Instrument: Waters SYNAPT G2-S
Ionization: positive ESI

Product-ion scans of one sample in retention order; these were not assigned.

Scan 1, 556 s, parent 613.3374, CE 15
strong (>30%): 613.3380

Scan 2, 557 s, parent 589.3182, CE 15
strong (>30%): 110.0739 117.0937 120.0803 120.0854 129.1047 133.0867 136.0756 166.0858 167.0779 177.1103 324.1557 409.2192 432.2277 447.7995 452.2583 465.4616 499.4938 505.2260 524.6823 555.9627 563.2186 565.9574

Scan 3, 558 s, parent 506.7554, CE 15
strong (>30%): 110.0704 120.0826 128.1099 129.1018 130.1107 235.1120 243.1429 248.1724 278.0775 286.9109 308.1700 343.3323 360.1803 360.7048 384.1730 410.1338 433.7656 446.1937 478.0127 482.9223 484.7733 488.2784

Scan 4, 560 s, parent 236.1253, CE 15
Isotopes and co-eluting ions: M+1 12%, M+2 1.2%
strong (>30%): 133.9131 149.9088 236.1268
medium (5-30%): 110.0983 127.0529 132.9052 134.9034 134.9720 144.0307 149.0048 150.8969 150.9183 167.9135 167.9189 175.7876 177.1133 180.0803 186.8203 193.9313 197.0076 197.1150 207.7746

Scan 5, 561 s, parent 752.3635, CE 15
strong (>30%): 752.3593
medium (5-30%): 129.1049 155.0812 277.9673 314.1593 401.1853 537.7856 585.1157 592.7849 639.3156 658.6663 675.3192 686.8250 693.8409 709.8768 711.5052 723.3340 725.3563 730.8864 731.3593 734.1617 735.0957

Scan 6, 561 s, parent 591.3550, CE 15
strong (>30%): 102.0578 120.0805 147.1129 169.0979 213.1277 341.1527 414.2645 432.7017 457.2532 476.2331 494.2630 510.7592 521.2927 523.2722 523.6307 534.7328 544.2725 550.2949 552.2428 553.7278 555.5964 579.2988

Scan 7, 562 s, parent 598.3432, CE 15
strong (>30%): 120.0070 129.1027 136.0751 146.8530 148.0894 171.1146 183.1122 197.0935 198.0882 210.1275 238.1148 318.1735 331.8241 335.1393 428.7326 500.0348 510.2295 524.1720 565.6265 566.3112 583.7635 596.2703

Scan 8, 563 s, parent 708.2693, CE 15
strong (>30%): 120.0812 129.1040 136.0759 143.0430 396.1673 432.2549 470.2463 493.7516 537.9443 577.6531 595.0356 602.3251 615.7695 636.3388 636.6763 639.3252 657.7809 679.3473 701.0867 705.3476 705.8604 708.2607

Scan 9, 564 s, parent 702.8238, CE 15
strong (>30%): 102.0560 104.0539 127.0874 130.0526 146.0638 148.0607 174.0583 181.0599 195.1108 287.1594 477.2683 514.7564 584.3132 600.3277 612.3053 615.6783 617.8066 648.8157 659.7185 680.3134 685.2079 698.8741

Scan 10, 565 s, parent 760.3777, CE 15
strong (>30%): 115.0888 120.0810 129.1028 136.0775 226.1174 527.7551 554.0107 570.4402 578.2615 622.7834 638.2603 650.5051 673.9666 676.3097 681.3391 715.0927 725.9893 744.3868 756.6108 756.8304 757.6569 760.3719

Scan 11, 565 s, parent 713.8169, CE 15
strong (>30%): 713.8126
medium (5-30%): 104.0522 110.0705 129.1016 199.1078 562.7813 588.3022 703.3414
weak (<5%): 215.1391 361.9176 525.2365 562.7692 563.2766 573.7153 606.3436 618.8176 636.3602 640.6689 671.2007 704.8140 708.4479 712.3116

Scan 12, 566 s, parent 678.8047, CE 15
strong (>30%): 110.0726 120.0797 127.0881 129.1023 167.0812 226.1163 413.2106 437.4684 488.2406 539.6185 555.7754 558.7692 595.3140 604.2690 616.3019 635.3597 644.6708 646.7293 667.8022 674.0107 677.0770 678.8071

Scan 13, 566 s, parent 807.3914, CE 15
strong (>30%): 129.1025 178.1360 586.7291 625.9801 655.9774 684.5386 699.6573 715.6830 717.6084 756.1548 771.0326 771.2034 784.3784 789.6292 792.7438 794.0295 796.0484 797.7756 798.9276 799.3817 803.7174 807.4006

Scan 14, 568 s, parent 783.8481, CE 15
strong (>30%): 129.1021 783.8489
medium (5-30%): 213.0869 226.1200 240.1312 277.0203 348.0690 424.4737 590.2950 602.0620 666.3173 697.7477 710.7083 725.4971 754.2669 754.9568 756.7209 760.3523 769.3696 771.3576 772.7187 777.2697

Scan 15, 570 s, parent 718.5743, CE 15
strong (>30%): 110.0711 129.1011 211.1460 221.1109 226.1162 241.0821 309.1596 518.3014 518.9638 538.9742 606.8442 636.1396 637.8254 643.3214 663.3049 692.1412 698.6133 705.3500 709.3808 711.5411 711.5593 714.5943

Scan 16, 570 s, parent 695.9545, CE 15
strong (>30%): 120.0819 129.1028 136.0764 146.0664 155.0796 183.1489 227.1027 235.1217 385.1961 429.2254 509.2115 523.2906 531.2419 623.8495 631.7065 631.9100 642.7920 666.5999 677.3483 679.1454 684.3381 694.1039

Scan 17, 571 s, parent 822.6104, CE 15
strong (>30%): 110.0710 129.1013 136.0762 151.0877 377.1827 650.1523 691.9062 739.1916 739.3261 744.8564 760.3548 760.3811 761.5444 762.1757 775.1785 789.3870 798.8744 803.2266 807.5877 811.6276 820.2253 820.7368

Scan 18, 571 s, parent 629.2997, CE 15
strong (>30%): 110.0708 129.1031 164.0657 213.1597 218.1505 335.9865 355.2101 407.2421 471.9079 489.9994 513.6801 524.2264 549.2901 563.2959 563.4293 568.1821 576.2370 588.4932 603.3109 604.3881 610.6747 613.9739

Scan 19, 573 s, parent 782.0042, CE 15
strong (>30%): 115.0866 129.1024 620.3492 692.6036 757.0505 757.3878 757.7202 764.3718 769.7525 778.6849 780.3904
medium (5-30%): 110.0724 637.8460 658.9026 693.1110 745.9238 750.1348 757.4128 763.3621 779.0925 779.7621 780.4081

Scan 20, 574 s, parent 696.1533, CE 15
strong (>30%): 110.0724 112.0770 120.0807 129.1038 136.0735 183.1499 199.1067 251.1154 339.2183 559.9761 579.5749 591.3385 627.4889 629.3424 645.4819 661.7966 664.5470 665.5195 667.5538 681.1569 693.4822 696.1544

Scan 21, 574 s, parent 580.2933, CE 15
strong (>30%): 103.0533 110.0712 112.0748 115.0883 120.0826 129.1010 136.0757 169.0966 179.0929 185.0912 186.0847 195.1116 412.1384 517.2686 518.2634 545.7740 550.5675 558.7529 563.2870 569.8691 573.5083 576.2815

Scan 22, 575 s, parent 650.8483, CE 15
strong (>30%): 110.0716 129.1029 133.0858 226.1174 227.1010 356.1415 500.2652 541.7858 542.2866 576.7662 635.3817 650.8534
medium (5-30%): 130.0525 136.0744 153.1029 284.1636 541.7959 550.8033 606.1465 610.7057 644.4048 644.7838

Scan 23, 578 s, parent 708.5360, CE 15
strong (>30%): 110.0718 120.0807 129.1017 136.0751 238.1182 538.2801 561.9318 632.8815 684.3464 685.2762 699.3710 700.1622 706.3523 708.5346
medium (5-30%): 115.0890 226.1219 596.0085 617.1455 648.0961 687.3331 696.0975 702.5667

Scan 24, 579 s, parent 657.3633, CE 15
strong (>30%): 657.3634
weak (<5%): 110.0704 115.0849 120.0829 129.1028 136.0752 155.0820 169.0969 183.1486 195.1137 226.1194 235.1192 439.2278 463.9220 482.2380 542.7739 581.1249 603.7630 609.8796 622.4827 624.3087 646.5959

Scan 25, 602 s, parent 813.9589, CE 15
strong (>30%): 120.0811 129.1022 226.1185 644.3472 644.8478 686.3720
medium (5-30%): 136.0756 199.1076 201.1234 209.0914 226.1545 331.1602 600.2941 645.3494 686.5773 686.7727 720.5897 764.6532 764.7963 764.9416 765.0858 779.9269

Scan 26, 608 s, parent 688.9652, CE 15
strong (>30%): 120.0810 129.1024 136.0760 226.1178
medium (5-30%): 110.0708 112.0884 139.0867 155.0809 167.0814 169.1337 195.1126 198.1227 199.1073 209.0931 226.1544 235.1188 240.1334 600.2941 624.3438 629.8494 644.3497 686.3687

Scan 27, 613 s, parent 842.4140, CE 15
strong (>30%): 110.0717 120.0802 129.1024 136.0749 839.0667
medium (5-30%): 130.0498 155.0809 167.0793 226.1176 240.1326 776.0276 784.9357 808.1807 813.8948 825.9317 832.5469 833.2213 837.7507 838.1430 839.1229 839.4257 840.1370

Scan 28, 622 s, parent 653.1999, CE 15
strong (>30%): 110.0718 120.0811 129.1018 482.2691
medium (5-30%): 121.0844 136.0755 143.0816 156.0777 183.1486 186.1245 217.1358 219.1483 221.1039 233.1270 239.1123 245.1283 249.0990 599.9716 603.8184 613.8514 614.3434 633.3297

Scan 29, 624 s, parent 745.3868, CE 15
strong (>30%): 110.0720 120.0810 129.1025 482.2652 592.4728 719.7222
medium (5-30%): 136.0781 152.0725 169.0961 197.1261 217.1355 245.1298 349.1557 516.1793 521.2452 531.2610 694.7379 711.3521 712.8434 731.1782 734.3968 745.3788

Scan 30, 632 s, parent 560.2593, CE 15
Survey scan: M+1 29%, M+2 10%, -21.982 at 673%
strong (>30%): 560.2598
weak (<5%): 185.1015 542.2379 542.2551

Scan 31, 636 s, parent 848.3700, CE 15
strong (>30%): 110.0714 120.0808 129.1028 136.0762
medium (5-30%): 112.0859 159.0933 167.0818 183.1153 195.0727 226.1185 749.3660 759.3810 759.8615 795.4039 803.6112 810.5804 826.1380 830.7064 831.9828 836.7755 837.9887 844.4443

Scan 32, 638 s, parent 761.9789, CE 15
strong (>30%): 100.0165 110.0711 120.0810 129.1019 136.0759 138.0413 387.1862
medium (5-30%): 100.0570 104.9960 114.8577 122.8898 125.0458 133.0618 136.8969 166.1553 201.1237 212.0997 217.1367 276.8360 290.1313 448.2446 699.6187

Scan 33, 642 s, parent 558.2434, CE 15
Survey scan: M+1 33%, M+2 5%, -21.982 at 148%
strong (>30%): 558.2453
medium (5-30%): 540.2324
weak (<5%): 121.1008 166.0552 180.1253 184.0703 249.1498 261.1478 338.1787 364.9870 383.1801 391.8777 428.7631 444.2570 516.2008 516.3100 522.2213 541.2354 541.2494 542.2332 543.3950 550.1720

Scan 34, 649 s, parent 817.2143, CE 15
strong (>30%): 110.0701 120.0818 129.1027 136.0754 715.3578 715.5458 749.1230 765.6756 782.8615 792.2915 812.3857
medium (5-30%): 159.0757 353.1801 444.6963 560.2601 704.9962 719.1271 733.3103 770.8442 777.9118 801.4017 814.7137

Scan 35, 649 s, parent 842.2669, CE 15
strong (>30%): 110.0709 120.0806 129.1006 225.9676 270.1519 314.3341 464.2451 610.4642 660.4900 718.8495 720.5914 770.3727 781.2233 791.1065 809.2465 814.4230 819.2155 827.1066 829.1572 831.7521 838.4322 840.5795

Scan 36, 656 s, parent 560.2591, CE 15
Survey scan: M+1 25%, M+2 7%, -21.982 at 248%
strong (>30%): 560.2599
weak (<5%): 268.0228 542.2491 543.2531

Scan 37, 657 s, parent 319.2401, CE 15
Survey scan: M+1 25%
strong (>30%): 202.1514 209.1320
medium (5-30%): 143.0819 155.0835 155.0892 165.0679 167.0860 178.0790 179.0816 179.0886 190.0757 191.0829 192.0915 195.1167 207.1137 210.1314 210.1385 220.1280 227.9764 253.2027 263.1837 304.2199

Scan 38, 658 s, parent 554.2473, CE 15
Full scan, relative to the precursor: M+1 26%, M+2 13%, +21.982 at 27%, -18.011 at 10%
strong (>30%): 500.2124 536.2321 554.2441
medium (5-30%): 501.2062 501.2154 518.2241 519.2281 537.2383
weak (<5%): 184.0742 205.9802 248.0267 406.1311 411.2275 429.2389 446.1658 482.2041 501.2285 502.2202 520.2211 523.2640 534.0962 538.2280

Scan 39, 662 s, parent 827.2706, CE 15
strong (>30%): 110.0714 120.0804 129.1024 136.0747 159.0910 226.1173 695.5696 715.0321 752.9743 773.8920 783.1058 788.3900 808.2148
medium (5-30%): 136.0781 187.1428 496.8959 702.3728 714.3541 771.0801 780.6555 784.8378 791.0463

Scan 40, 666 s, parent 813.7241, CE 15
strong (>30%): 110.0726 120.0807 129.1015 136.0743 136.0783 224.1523 767.4062
medium (5-30%): 129.1050 158.0984 261.1246 460.0245 686.1554 690.4326 751.3790 775.5128 787.2336 793.1728 797.7053 800.0587 803.3470 805.6149 811.6360

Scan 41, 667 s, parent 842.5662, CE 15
strong (>30%): 110.0724 120.0816 129.1023 136.0763 737.7571 740.1582 752.1168 775.6257 789.6270 793.6053 793.7848 803.0184 827.0849 840.4431
medium (5-30%): 136.0717 159.0944 207.1113 370.2046 738.7764 765.6918 817.4036 836.2164

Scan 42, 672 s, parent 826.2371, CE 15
strong (>30%): 110.0704 110.0744 120.0816 129.1024 136.0754 714.2690 744.1424 755.1528 791.2500 819.4510
medium (5-30%): 601.8227 743.3659 760.6160 764.7189 768.8478 793.8776 795.0792 806.6931 806.9229 812.6638 815.5568 819.2339

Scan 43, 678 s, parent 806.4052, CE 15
strong (>30%): 184.0723 272.8722
medium (5-30%): 110.0725 120.0810 129.1027 136.0742 183.1124 201.1230 437.1838 623.4946 636.3503 653.7347 709.1845 716.1156 728.0468 731.3776 755.3931 759.4578 778.1903 789.3701 790.0235 802.5964

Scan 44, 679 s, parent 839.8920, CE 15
strong (>30%): 110.0715 120.0809 129.1009 136.0723 136.0758 159.0889 299.3306 655.8825 695.4922 734.5347 753.1769 754.0687 781.8259 795.7677 808.9294 818.5242 825.6143 829.5800 831.0317 831.6131 832.6879 837.6212

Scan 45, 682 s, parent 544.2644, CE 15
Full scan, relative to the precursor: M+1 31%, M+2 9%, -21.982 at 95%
strong (>30%): 544.2656
weak (<5%): 102.9997 103.8467 107.9430 112.1249 138.8298 142.0961 144.9735 154.8829 175.8948 184.1801 186.0743 186.8828 241.0594 257.1694 307.7480 320.7680 331.2628 486.5336 526.2455 526.2569 527.2584

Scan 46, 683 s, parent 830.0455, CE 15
strong (>30%): 110.0722 120.0807 129.1024 136.0746 184.0746 620.6608 664.2919 717.4666 722.2924 729.7800 768.4858 774.0746 776.6915 777.5892 782.9288 789.7477 794.9976 810.0903 810.6321 814.9889 825.2894 826.5100

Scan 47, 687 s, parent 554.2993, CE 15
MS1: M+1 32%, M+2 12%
strong (>30%): 467.2301
medium (5-30%): 165.0091 184.0728 419.2086 425.2065 451.2309 451.2404 457.2738 468.2243 468.2386 469.2433 475.3367 480.2666 497.2249 512.3187 512.3325 518.1953 518.2040 536.2088 538.2591 554.2953 554.3064

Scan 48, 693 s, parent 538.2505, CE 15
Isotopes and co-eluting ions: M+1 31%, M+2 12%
strong (>30%): 184.0721 502.2264 538.2521
medium (5-30%): 104.1085 187.1181 358.1485 359.2343 395.2546 413.2601 413.2748 484.2081 484.2430 497.3275 502.2645 503.2292 503.2385 504.2235 504.2381 520.2344 520.2532 521.2496 522.2442

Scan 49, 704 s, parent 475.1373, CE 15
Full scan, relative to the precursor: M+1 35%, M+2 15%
strong (>30%): 475.1388
medium (5-30%): 147.1192 165.0477
weak (<5%): 105.0714 123.0566 131.0873 133.1002 145.1009 163.1493 164.1077 171.1169 185.0982 203.1040 255.1783 281.1533 297.1200 317.1789 335.2695 348.2325 353.2104 353.2794 456.8039

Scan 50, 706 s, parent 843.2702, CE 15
strong (>30%): 120.0810 129.1043 136.0777 139.0878 172.1187 173.1305 217.1363 269.3163 414.2128 575.3660 670.3328 713.8712 718.3406 730.8715 781.6422 784.2189 784.7707 789.1028 795.7433 825.4675 825.8001 840.4471

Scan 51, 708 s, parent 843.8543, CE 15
strong (>30%): 129.1038 217.1346 670.3404
medium (5-30%): 120.0830 172.1161 226.1519 273.1321 390.0714 486.4374 671.3368 672.7108 746.3976 757.0323 766.7404 782.1281 790.8253 794.3939 800.1561 803.8079 840.6354 840.8554 843.8586

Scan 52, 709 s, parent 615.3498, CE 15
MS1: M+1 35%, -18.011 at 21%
strong (>30%): 107.0872 119.0852 133.1034 142.0771 145.0973 149.0979 175.1497 185.1351 189.1655 193.1553 201.1605 231.1760 258.1579 439.3114 439.7939 448.8127 464.2633 492.3885 495.9128 537.3454 553.6357 597.3322

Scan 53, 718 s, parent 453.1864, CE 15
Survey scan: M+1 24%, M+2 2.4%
strong (>30%): 119.0851 131.0846 133.1033 159.1185 227.0621 453.1894
medium (5-30%): 107.0845 119.0887 135.1157 143.0854 145.0990 145.1032 171.1180 184.0732 187.1525 189.1623 194.9600 199.1444 203.1757 207.1185 227.0691 293.1145

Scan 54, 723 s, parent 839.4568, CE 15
strong (>30%): 120.0811 217.1346 226.1557 233.1219 233.1607 367.1825 419.1994 441.2331 461.2008 508.3257 571.8069 597.4890 658.3030 659.4956 668.7198 724.8640 727.1213 731.3795 759.4288 795.3984 796.3969 825.7875

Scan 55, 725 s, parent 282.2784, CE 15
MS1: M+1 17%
strong (>30%): 128.0609 183.1196 264.2686 282.2777
medium (5-30%): 113.1059 133.1003 134.0976 143.0874 144.0847 147.1142 147.1188 159.1182 161.0577 167.0818 183.1146 184.0728 197.1259 198.9191 211.1496 216.1842 252.2747 268.0455

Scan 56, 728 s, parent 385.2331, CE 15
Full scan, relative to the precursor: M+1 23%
strong (>30%): 385.2340
medium (5-30%): 145.1019
weak (<5%): 117.0709 119.0841 130.0641 131.0860 133.1006 147.1169 155.0812 159.1177 164.1107 179.0369 194.0757 195.0313 197.1337 213.0396 215.1451 317.2106 335.2327 353.2419 358.6515 378.0069

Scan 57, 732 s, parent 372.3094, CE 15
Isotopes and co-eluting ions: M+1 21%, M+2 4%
strong (>30%): 118.9982 179.0344 195.0257
medium (5-30%): 119.0851 121.0146 137.0087 159.0663 180.0336 184.0709 195.0329 196.0313 197.0448 213.0401 221.0911 237.0786 255.0633
weak (<5%): 214.0659 219.0655 221.0782 255.0696 268.2599 332.9221

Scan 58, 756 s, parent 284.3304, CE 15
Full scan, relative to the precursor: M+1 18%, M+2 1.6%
strong (>30%): 284.3309
weak (<5%): 131.0843 133.8963 136.9095 151.0258 177.9199 177.9249 184.0712 184.2066 185.0755 225.1634 240.9993

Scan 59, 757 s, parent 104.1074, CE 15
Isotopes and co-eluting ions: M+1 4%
strong (>30%): 104.1043

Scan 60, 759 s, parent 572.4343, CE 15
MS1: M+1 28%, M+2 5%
strong (>30%): 184.0736
medium (5-30%): 104.1074 105.1107 125.0003 133.0863 177.1128 185.0773 186.0777 415.2532 553.3476 555.4078 556.4099 572.4354
weak (<5%): 166.0626 511.2241 554.3456
